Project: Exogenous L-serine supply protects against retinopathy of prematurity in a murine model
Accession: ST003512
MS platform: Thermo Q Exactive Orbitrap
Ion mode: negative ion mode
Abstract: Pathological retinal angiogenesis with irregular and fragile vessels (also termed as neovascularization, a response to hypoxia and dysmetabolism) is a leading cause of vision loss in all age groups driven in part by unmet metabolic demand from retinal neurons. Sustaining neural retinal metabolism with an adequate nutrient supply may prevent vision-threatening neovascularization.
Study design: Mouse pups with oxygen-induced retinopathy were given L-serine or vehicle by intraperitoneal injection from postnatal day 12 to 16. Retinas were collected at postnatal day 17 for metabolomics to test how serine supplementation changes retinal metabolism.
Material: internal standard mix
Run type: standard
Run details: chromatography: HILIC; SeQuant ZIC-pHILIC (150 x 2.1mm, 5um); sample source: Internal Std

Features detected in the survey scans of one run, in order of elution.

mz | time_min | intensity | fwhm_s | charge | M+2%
227.0927 | 3.15 | 1.1e4 | 14 | - | -
109.9407 | 3.17 | 3.0e4 | 9 | - | -
208.0616 | 3.17 | 1.7e4 | 80 | - | -
88.4664 | 3.17 | 1.2e4 | 56 | - | -
232.1193 | 3.17 | 1.0e4 | 12 | - | -
220.1002 | 3.19 | 3.9e4 | 7 | - | -
197.9659 | 3.19 | 2.8e4 | 51 | - | -
173.0567 | 3.19 | 1.6e4 | 25 | - | -
109.0187 | 3.19 | 1.5e4 | 40 | - | -
91.0131 | 3.19 | 1.2e4 | 30 | - | -
156.0302 | 3.19 | 1.2e4 | 16 | - | -
183.0105 | 3.19 | 1.2e4 | 18 | - | -
905.8929 | 3.19 | 1.0e4 | 5 | - | -
187.1697 | 3.19 | 8.3e3 | 10 | - | -
94.9966 | 3.21 | 2.2e4 | 7 | - | -
83.0101 | 3.21 | 2.0e4 | 48 | - | -
165.0179 | 3.21 | 1.6e4 | 5 | - | -
108.0464 | 3.21 | 1.1e4 | 20 | - | -
132.0278 | 3.23 | 1.2e4 | 17 | - | -
320.8637 | 3.26 | 1.7e4 | 8 | - | -
313.1744 | 3.26 | 1.3e4 | 16 | - | -
132.9281 | 3.28 | 1.3e4 | 11 | - | -
166.0972 | 3.28 | 1.2e4 | 19 | - | -
178.0655 | 3.30 | 4.0e4 | 9 | - | -
233.9183 | 3.30 | 2.1e4 | 9 | - | -
109.0599 | 3.30 | 1.6e4 | 41 | - | -
144.0190 | 3.30 | 1.6e4 | 8 | - | -
199.1328 | 3.30 | 1.6e4 | 14 | - | -
92.0130 | 3.30 | 1.2e4 | 8 | - | -
235.0727 | 3.30 | 1.2e4 | 12 | - | -
233.1034 | 3.30 | 1.1e4 | 19 | - | -
131.0622 | 3.30 | 7.6e3 | 11 | - | -
201.1119 | 3.32 | 3.5e4 | 7 | - | -
133.9982 | 3.32 | 1.8e4 | 127 | - | -
294.1101 | 3.32 | 1.4e4 | 24 | - | -
238.1087 | 3.32 | 1.1e4 | 19 | - | -
105.9800 | 3.32 | 9.0e3 | 8 | - | -
130.0271 | 3.32 | 8.2e3 | 13 | - | -
214.8316 | 3.34 | 1.9e4 | 24 | - | -
136.0139 | 3.34 | 1.7e4 | 37 | - | -
83.0104 | 3.34 | 1.6e4 | 11 | - | -
267.2320 | 3.34 | 1.2e4 | 7 | - | -
573.8388 | 3.34 | 1.0e4 | 11 | - | -
185.1169 | 3.37 | 2.7e4 | 7 | - | -
167.0187 | 3.37 | 2.2e4 | 5 | - | -
155.0700 | 3.37 | 1.9e4 | 8 | - | -
183.1014 | 3.37 | 1.7e4 | 8 | - | -
217.8347 | 3.37 | 1.0e4 | 23 | - | -
400.0932 | 3.39 | 2.5e4 | 5 | - | -
134.8634 | 3.39 | 1.7e4 | 26 | - | -
199.0058 | 3.39 | 1.6e4 | 15 | - | -
219.9828 | 3.39 | 1.4e4 | 9 | - | -
214.9621 | 3.39 | 1.3e4 | 5 | - | -
204.9336 | 3.39 | 9.2e3 | 15 | - | -
107.9328 | 3.41 | 4.3e4 | 23 | - | -
205.8313 | 3.43 | 1.8e4 | 27 | - | -
198.8638 | 3.43 | 1.6e4 | 12 | - | -
96.9684 | 3.43 | 9.0e3 | 9 | - | -
204.9991 | 3.45 | 4.0e4 | 43 | - | -
125.8990 | 3.45 | 3.2e4 | 46 | - | -
156.9429 | 3.45 | 2.5e4 | 52 | - | -
212.8335 | 3.45 | 2.3e4 | 20 | - | -
203.8331 | 3.45 | 2.0e4 | 25 | - | -
256.9601 | 3.45 | 1.8e4 | 72 | - | -
234.9204 | 3.45 | 1.7e4 | 32 | - | -
187.1074 | 3.45 | 1.2e4 | 28 | - | -
370.8679 | 3.45 | 1.1e4 | 26 | - | -
155.9455 | 3.48 | 3.9e4 | 75 | - | -
94.9965 | 3.48 | 2.9e4 | 9 | - | -
197.9926 | 3.48 | 1.5e4 | 65 | - | -
254.9059 | 3.48 | 1.1e4 | 7 | - | -
168.0036 | 3.48 | 1.1e4 | 9 | - | -
573.8553 | 3.48 | 1.0e4 | 7 | - | -
239.0676 | 3.48 | 7.6e3 | 8 | - | -
94.9624 | 3.50 | 3.6e4 | 24 | - | -
134.9718 | 3.50 | 2.4e4 | 13 | - | -
118.9921 | 3.50 | 1.3e4 | 111 | - | -
76.9566 | 3.50 | 1.1e4 | 24 | - | -
139.0057 | 3.52 | 1.9e4 | 93 | - | -
221.0296 | 3.52 | 1.9e4 | 60 | - | -
129.0544 | 3.52 | 1.7e4 | 25 | - | -
174.9608 | 3.52 | 1.5e4 | 11 | - | -
195.9046 | 3.52 | 1.1e4 | 45 | - | -
233.9232 | 3.54 | 2.3e4 | 35 | - | -
87.0439 | 3.54 | 1.4e4 | 57 | - | -
137.0262 | 3.54 | 1.3e4 | 28 | - | -
178.9824 | 3.57 | 2.1e4 | 47 | - | -
137.0231 | 3.57 | 2.1e4 | 12 | - | -
235.0727 | 3.57 | 1.8e4 | 7 | - | -
111.0380 | 3.57 | 1.5e4 | 19 | - | -
185.0568 | 3.57 | 1.3e4 | 26 | - | -
396.8644 | 3.57 | 1.1e4 | 11 | - | -
226.4748 | 3.57 | 1.1e4 | 9 | - | -
231.0878 | 3.57 | 1.0e4 | 9 | - | -
184.0696 | 3.57 | 9.9e3 | 19 | - | -
169.9694 | 3.59 | 3.3e4 | 12 | - | -
288.0374 | 3.59 | 3.0e4 | 12 | - | -
293.8901 | 3.59 | 1.6e4 | 21 | - | -
88.4670 | 3.59 | 1.4e4 | 13 | - | -
210.9126 | 3.59 | 1.4e4 | 53 | - | -
313.1745 | 3.59 | 1.4e4 | 13 | - | -
156.0302 | 3.59 | 1.3e4 | 32 | - | -
69.8997 | 3.59 | 1.3e4 | 66 | - | -
165.3917 | 3.59 | 1.3e4 | 8 | - | -
162.0295 | 3.59 | 1.3e4 | 11 | - | -
281.1147 | 3.59 | 1.2e4 | 12 | - | -
337.8972 | 3.59 | 8.8e3 | 11 | - | -
197.9679 | 3.61 | 3.3e4 | 12 | - | -
115.0751 | 3.61 | 3.3e4 | 45 | - | -
164.9699 | 3.61 | 2.9e4 | 9 | - | -
205.1082 | 3.61 | 1.8e4 | 16 | - | -
84.4616 | 3.61 | 1.8e4 | 32 | - | -
168.0129 | 3.61 | 1.6e4 | 9 | - | -
91.0124 | 3.61 | 1.5e4 | 20 | - | -
178.0972 | 3.61 | 1.4e4 | 63 | - | -
119.0390 | 3.61 | 1.4e4 | 116 | - | -
234.9313 | 3.61 | 1.4e4 | 30 | - | -
208.9334 | 3.61 | 1.2e4 | 35 | - | -
682.9127 | 3.61 | 1.2e4 | 7 | - | -
183.0298 | 3.61 | 1.0e4 | 23 | - | -
573.8325 | 3.61 | 1.0e4 | 7 | - | -
126.0660 | 3.61 | 9.9e3 | 11 | - | -
94.9959 | 3.63 | 3.8e4 | 35 | - | -
221.8085 | 3.63 | 1.8e4 | 64 | - | -
121.9892 | 3.63 | 1.7e4 | 11 | - | -
115.5484 | 3.63 | 1.3e4 | 142 | - | -
69.8993 | 3.63 | 1.3e4 | 23 | - | -
488.9554 | 3.63 | 1.2e4 | 9 | - | -
195.9382 | 3.63 | 1.0e4 | 20 | - | -
185.0649 | 3.63 | 1.0e4 | 9 | - | -
78.3340 | 3.63 | 9.8e3 | 15 | - | -
124.0060 | 3.65 | 4.1e4 | 13 | - | -
84.4618 | 3.65 | 2.1e4 | 13 | - | -
78.3652 | 3.65 | 1.8e4 | 65 | - | -
145.0587 | 3.65 | 1.7e4 | 13 | - | -
217.1082 | 3.65 | 1.5e4 | 38 | - | -
82.9529 | 3.65 | 1.4e4 | 47 | - | -
258.1099 | 3.65 | 1.2e4 | 30 | - | -
108.0464 | 3.65 | 1.2e4 | 17 | - | -
143.0475 | 3.65 | 1.1e4 | 8 | - | -
110.0710 | 3.65 | 1.0e4 | 12 | - | -
254.9107 | 3.68 | 1.4e4 | 13 | - | -
236.0931 | 3.68 | 1.2e4 | 22 | - | -
485.1329 | 3.70 | 4.2e4 | 43 | - | -
162.9016 | 3.70 | 3.8e4 | 13 | - | -
212.8335 | 3.70 | 1.5e4 | 23 | - | -
127.8960 | 3.70 | 1.3e4 | 30 | - | -
176.9280 | 3.70 | 1.1e4 | 24 | - | -
513.1640 | 3.72 | 2.9e4 | 51 | - | -
164.8986 | 3.72 | 2.2e4 | 10 | - | -
235.9525 | 3.72 | 1.9e4 | 21 | - | -
327.1898 | 3.72 | 1.5e4 | 42 | - | -
73.0283 | 3.72 | 1.4e4 | 34 | - | -
128.0340 | 3.72 | 1.1e4 | 19 | - | -
335.9012 | 3.72 | 9.3e3 | 13 | - | -
499.1487 | 3.74 | 3.4e4 | 47 | - | -
165.0544 | 3.74 | 1.4e4 | 25 | - | -
334.9375 | 3.74 | 1.3e4 | 17 | - | -
337.1835 | 3.74 | 1.2e4 | 11 | - | -
187.1692 | 3.74 | 1.2e4 | 21 | - | -
157.2744 | 3.74 | 1.2e4 | 21 | - | -
103.0388 | 3.74 | 1.1e4 | 73 | - | -
254.1036 | 3.74 | 1.1e4 | 16 | - | -
171.0108 | 3.76 | 1.6e4 | 15 | - | -
148.9995 | 3.76 | 1.3e4 | 15 | - | -
256.1193 | 3.76 | 1.2e4 | 13 | - | -
396.8641 | 3.79 | 1.6e4 | 31 | - | -
83.0104 | 3.79 | 1.3e4 | 16 | - | -
293.1787 | 3.79 | 9.5e3 | 12 | - | -
254.9057 | 3.79 | 9.3e3 | 20 | - | -
94.9629 | 3.81 | 3.6e4 | 36 | - | -
217.8347 | 3.81 | 1.0e4 | 11 | - | -
205.8659 | 3.83 | 1.5e4 | 41 | - | -
629.0930 | 3.83 | 8.7e3 | 7 | - | -
283.3501 | 3.83 | 7.3e3 | 9 | - | -
131.0700 | 3.85 | 2.5e4 | 32 | - | -
277.0008 | 3.85 | 1.3e4 | 14 | - | -
214.8315 | 3.85 | 9.9e3 | 7 | - | -
239.0676 | 3.90 | 1.3e4 | 116 | - | -
341.2055 | 3.90 | 1.2e4 | 27 | - | -
83.0432 | 3.90 | 1.0e4 | 11 | - | -
109.0188 | 3.92 | 1.3e4 | 16 | - | -
134.0087 | 3.92 | 1.2e4 | 19 | - | -
159.0491 | 3.92 | 1.0e4 | 28 | - | -
279.1102 | 3.92 | 1.0e4 | 28 | - | -
204.0960 | 3.92 | 9.2e3 | 19 | - | -
107.0545 | 3.94 | 3.7e4 | 15 | - | -
135.0186 | 3.94 | 1.9e4 | 52 | - | -
271.0938 | 3.94 | 1.1e4 | 20 | - | -
74.9896 | 3.96 | 3.9e4 | 16 | - | -
162.0295 | 3.96 | 1.9e4 | 77 | - | -
279.2320 | 3.96 | 1.9e4 | 41 | - | -
93.0001 | 3.96 | 1.8e4 | 16 | - | -
109.0030 | 3.96 | 1.7e4 | 49 | - | -
135.9437 | 3.96 | 1.6e4 | 67 | - | -
281.1147 | 3.96 | 1.6e4 | 59 | - | -
150.9965 | 3.96 | 1.5e4 | 153 | - | -
117.9273 | 3.96 | 1.2e4 | 76 | - | -
192.0513 | 3.96 | 1.2e4 | 26 | - | -
88.8887 | 3.96 | 1.0e4 | 12 | - | -
291.1104 | 3.96 | 8.9e3 | 12 | - | -
279.5991 | 3.96 | 8.0e3 | 12 | - | -
134.0458 | 3.99 | 2.3e4 | 124 | - | -
258.9201 | 3.99 | 1.9e4 | 59 | - | -
92.0204 | 3.99 | 1.5e4 | 16 | - | -
110.0710 | 3.99 | 1.5e4 | 88 | - | -
74.0235 | 3.99 | 1.4e4 | 15 | - | -
121.0030 | 3.99 | 1.4e4 | 63 | - | -
258.0986 | 3.99 | 1.4e4 | 31 | - | -
238.1087 | 4.01 | 1.2e4 | 16 | - | -
573.8382 | 4.01 | 1.1e4 | 8 | - | -
183.0299 | 4.01 | 9.4e3 | 8 | - | -
214.1085 | 4.03 | 2.6e4 | 32 | - | -
83.0104 | 4.03 | 2.1e4 | 15 | - | -
121.0268 | 4.03 | 2.1e4 | 56 | - | -
93.0275 | 4.03 | 2.0e4 | 52 | - | -
83.0377 | 4.03 | 1.9e4 | 14 | - | -
271.1304 | 4.03 | 1.1e4 | 20 | - | -
205.0830 | 4.03 | 1.1e4 | 20 | - | -
100.6552 | 4.03 | 1.0e4 | 39 | - | -
161.0537 | 4.03 | 1.0e4 | 22 | - | -
265.0833 | 4.03 | 7.3e3 | 12 | - | -
195.0875 | 4.06 | 1.2e4 | 55 | - | -
260.1143 | 4.06 | 1.0e4 | 16 | - | -
293.8903 | 4.06 | 1.0e4 | 11 | - | -
227.1039 | 4.08 | 4.3e4 | 124 | - | -
94.9628 | 4.08 | 3.6e4 | 16 | - | -
106.0479 | 4.08 | 2.8e4 | 8 | - | -
111.0380 | 4.08 | 1.5e4 | 27 | - | -
194.9725 | 4.08 | 1.3e4 | 30 | - | -
83.0431 | 4.08 | 1.3e4 | 8 | - | -
145.0142 | 4.08 | 1.1e4 | 21 | - | -
145.0192 | 4.08 | 8.5e3 | 12 | - | -
203.0674 | 4.10 | 2.3e4 | 11 | - | -
149.0343 | 4.10 | 1.9e4 | 101 | - | -
173.0567 | 4.10 | 1.8e4 | 20 | - | -
185.0567 | 4.10 | 1.8e4 | 14 | - | -
175.0976 | 4.10 | 1.8e4 | 122 | - | -
91.0446 | 4.10 | 1.4e4 | 88 | - | -
144.0190 | 4.10 | 1.4e4 | 43 | - | -
132.0303 | 4.10 | 1.4e4 | 39 | - | -
273.1097 | 4.10 | 1.3e4 | 12 | - | -
92.0129 | 4.10 | 1.1e4 | 16 | - | -
244.0943 | 4.10 | 1.1e4 | 13 | - | -
209.0821 | 4.10 | 1.1e4 | 9 | - | -
92.0402 | 4.10 | 9.8e3 | 8 | - | -
162.0852 | 4.10 | 9.5e3 | 11 | - | -
131.0078 | 4.10 | 9.3e3 | 44 | - | -
112.0391 | 4.12 | 2.8e4 | 8 | - | -
199.0977 | 4.12 | 2.3e4 | 14 | - | -
256.0943 | 4.12 | 1.9e4 | 13 | - | -
181.0717 | 4.12 | 1.9e4 | 77 | - | -
183.0103 | 4.12 | 1.7e4 | 51 | - | -
217.0912 | 4.12 | 1.7e4 | 20 | - | -
78.3651 | 4.12 | 1.6e4 | 49 | - | -
242.0785 | 4.12 | 1.6e4 | 7 | - | -
88.4671 | 4.12 | 1.5e4 | 30 | - | -
370.8677 | 4.12 | 1.4e4 | 11 | - | -
187.1075 | 4.12 | 1.3e4 | 14 | - | -
120.0316 | 4.12 | 1.3e4 | 34 | - | -
86.0316 | 4.12 | 1.3e4 | 15 | - | -
309.1521 | 4.12 | 1.2e4 | 25 | - | -
69.9003 | 4.12 | 1.1e4 | 28 | - | -
141.0292 | 4.12 | 1.0e4 | 11 | - | -
280.0944 | 4.12 | 9.4e3 | 9 | - | -
78.3343 | 4.12 | 9.4e3 | 17 | - | -
242.1149 | 4.12 | 9.2e3 | 20 | - | -
146.0476 | 4.12 | 9.1e3 | 23 | - | -
257.0783 | 4.12 | 9.0e3 | 17 | - | -
311.2947 | 4.15 | 1.5e4 | 37 | - | -
826.3650 | 4.15 | 1.2e4 | 7 | - | -
255.1583 | 4.15 | 1.0e4 | 47 | - | -
259.0939 | 4.17 | 1.3e4 | 68 | - | -
194.0923 | 4.17 | 1.3e4 | 21 | - | -
94.9962 | 4.19 | 3.5e4 | 19 | - | -
103.0290 | 4.19 | 1.4e4 | 76 | - | -
204.0766 | 4.19 | 1.0e4 | 24 | - | -
255.3058 | 4.19 | 9.7e3 | 74 | - | -
283.3501 | 4.19 | 8.5e3 | 11 | - | -
285.2700 | 4.21 | 2.0e4 | 90 | - | -
257.2387 | 4.21 | 1.8e4 | 133 | - | -
107.0555 | 4.26 | 3.7e4 | 9 | - | -
94.9965 | 4.26 | 2.8e4 | 11 | - | -
147.0743 | 4.26 | 1.5e4 | 107 | - | -
176.9279 | 4.26 | 9.9e3 | 7 | - | -
139.0692 | 4.26 | 9.5e3 | 26 | - | -
145.0191 | 4.28 | 6.6e3 | 5 | - | -
156.9392 | 4.30 | 1.9e4 | 97 | - | -
85.0031 | 4.30 | 1.3e4 | 29 | - | -
118.9921 | 4.30 | 1.2e4 | 59 | - | -
76.9566 | 4.30 | 1.1e4 | 176 | - | -
335.9010 | 4.30 | 1.0e4 | 16 | - | -
192.0145 | 4.32 | 2.5e4 | 24 | - | -
232.0828 | 4.32 | 2.5e4 | 81 | - | -
96.0191 | 4.32 | 1.8e4 | 103 | - | -
78.3656 | 4.32 | 1.4e4 | 9 | - | -
217.0912 | 4.32 | 1.3e4 | 39 | - | -
194.0670 | 4.32 | 1.2e4 | 16 | - | -
204.0515 | 4.32 | 1.1e4 | 18 | - | -
682.9062 | 4.32 | 9.2e3 | 7 | - | -
187.1691 | 4.32 | 7.9e3 | 9 | - | -
905.8884 | 4.32 | 7.9e3 | 11 | - | -
144.0475 | 4.34 | 3.3e4 | 25 | - | -
176.0196 | 4.34 | 1.2e4 | 20 | - | -
209.0568 | 4.34 | 1.2e4 | 15 | - | -
573.8408 | 4.34 | 9.3e3 | 7 | - | -
144.0189 | 4.37 | 1.7e4 | 33 | - | -
74.0235 | 4.37 | 1.5e4 | 28 | - | -
162.0408 | 4.37 | 1.3e4 | 43 | - | -
271.0940 | 4.37 | 1.3e4 | 17 | - | -
232.1193 | 4.37 | 1.3e4 | 32 | - | -
150.0488 | 4.37 | 1.2e4 | 30 | - | -
247.0939 | 4.37 | 9.4e3 | 10 | - | -
154.0396 | 4.37 | 8.2e3 | 22 | - | -
217.9908 | 4.39 | 8.7e3 | 13 | - | -
134.8635 | 4.41 | 1.5e4 | 44 | - | -
167.9781 | 4.43 | 1.9e4 | 11 | - | -
202.1085 | 4.43 | 1.5e4 | 88 | - | -
267.2320 | 4.43 | 1.4e4 | 89 | - | -
401.0769 | 4.43 | 1.3e4 | 18 | - | -
91.0131 | 4.43 | 1.1e4 | 20 | - | -
216.9854 | 4.43 | 9.2e3 | 9 | - | -
157.0856 | 4.45 | 1.8e4 | 52 | - | -
119.9934 | 4.45 | 1.3e4 | 40 | - | -
128.0339 | 4.45 | 9.3e3 | 28 | - | -
276.0994 | 4.47 | 1.5e4 | 14 | - | -
199.1691 | 4.47 | 1.5e4 | 122 | - | -
100.6552 | 4.47 | 1.1e4 | 18 | - | -
78.3340 | 4.47 | 9.3e3 | 17 | - | -
396.8641 | 4.47 | 8.3e3 | 9 | - | -
178.0608 | 4.50 | 3.9e4 | 89 | - | -
278.1149 | 4.50 | 1.7e4 | 11 | - | -
221.8071 | 4.50 | 1.7e4 | 102 | - | -
126.0659 | 4.50 | 1.5e4 | 117 | - | -
88.4667 | 4.50 | 1.4e4 | 16 | - | -
254.1037 | 4.50 | 1.3e4 | 18 | - | -
242.0784 | 4.50 | 1.1e4 | 16 | - | -
72.0078 | 4.50 | 9.9e3 | 24 | - | -
183.0299 | 4.50 | 9.6e3 | 28 | - | -
258.0987 | 4.50 | 9.3e3 | 22 | - | -
186.0660 | 4.52 | 1.7e4 | 92 | - | -
109.0188 | 4.52 | 1.5e4 | 36 | - | -
189.0404 | 4.52 | 1.2e4 | 72 | - | -
131.0621 | 4.52 | 8.7e3 | 62 | - | -
233.9834 | 4.52 | 7.9e3 | 13 | - | -
193.1081 | 4.54 | 1.1e4 | 9 | - | -
123.0186 | 4.56 | 2.8e4 | 97 | - | -
102.0085 | 4.56 | 1.0e4 | 20 | - | -
129.0316 | 4.59 | 9.7e3 | 18 | - | -
145.0142 | 4.59 | 9.2e3 | 12 | - | -
84.4611 | 4.61 | 2.1e4 | 26 | - | -
235.0727 | 4.61 | 1.4e4 | 77 | - | -
254.0787 | 4.61 | 1.3e4 | 18 | - | -
905.8861 | 4.61 | 9.8e3 | 21 | - | -
78.3650 | 4.61 | 9.7e3 | 22 | - | -
94.9959 | 4.63 | 3.6e4 | 24 | - | -
119.0391 | 4.63 | 1.3e4 | 77 | - | -
83.0374 | 4.65 | 2.1e4 | 93 | - | -
134.0083 | 4.65 | 1.0e4 | 17 | - | -
162.0533 | 4.65 | 9.8e3 | 17 | - | -
92.0402 | 4.65 | 8.7e3 | 9 | - | -
101.0596 | 4.67 | 3.2e4 | 33 | - | -
279.1103 | 4.67 | 1.3e4 | 49 | - | -
145.0822 | 4.67 | 8.7e3 | 24 | - | -
112.0138 | 4.67 | 8.4e3 | 13 | - | -
152.9848 | 4.70 | 4.2e4 | 18 | - | -
192.0877 | 4.72 | 3.1e4 | 11 | - | -
125.0706 | 4.72 | 2.8e4 | 132 | - | -
96.0317 | 4.72 | 2.5e4 | 80 | - | -
215.1038 | 4.72 | 2.3e4 | 33 | - | -
94.0035 | 4.72 | 2.3e4 | 62 | - | -
143.0812 | 4.72 | 1.6e4 | 62 | - | -
171.1377 | 4.72 | 1.6e4 | 22 | - | -
296.1256 | 4.72 | 1.5e4 | 9 | - | -
258.1099 | 4.72 | 1.4e4 | 29 | - | -
108.0464 | 4.72 | 1.4e4 | 26 | - | -
221.1032 | 4.72 | 1.2e4 | 26 | - | -
232.1193 | 4.72 | 1.2e4 | 13 | - | -
224.0677 | 4.72 | 1.2e4 | 16 | - | -
227.0926 | 4.72 | 9.6e3 | 18 | - | -
192.0513 | 4.72 | 9.6e3 | 20 | - | -
294.1099 | 4.74 | 1.3e4 | 12 | - | -
217.1082 | 4.76 | 1.5e4 | 104 | - | -
128.9404 | 4.78 | 1.3e4 | 10 | - | -
396.8644 | 4.78 | 1.2e4 | 12 | - | -
197.9926 | 4.78 | 1.1e4 | 41 | - | -
88.4675 | 4.78 | 8.9e3 | 14 | - | -
271.0940 | 4.81 | 1.1e4 | 14 | - | -
216.0514 | 4.81 | 1.0e4 | 29 | - | -
145.0586 | 4.83 | 1.6e4 | 101 | - | -
88.4673 | 4.83 | 1.5e4 | 84 | - | -
134.0089 | 4.83 | 1.2e4 | 25 | - | -
206.1035 | 4.83 | 1.1e4 | 36 | - | -
337.1832 | 4.83 | 1.0e4 | 12 | - | -
146.0476 | 4.83 | 8.1e3 | 9 | - | -
96.0443 | 4.85 | 2.0e4 | 79 | - | -
109.0598 | 4.85 | 1.5e4 | 8 | - | -
273.1096 | 4.85 | 1.3e4 | 40 | - | -
145.0142 | 4.85 | 1.2e4 | 9 | - | -
153.0767 | 4.85 | 1.1e4 | 12 | - | -
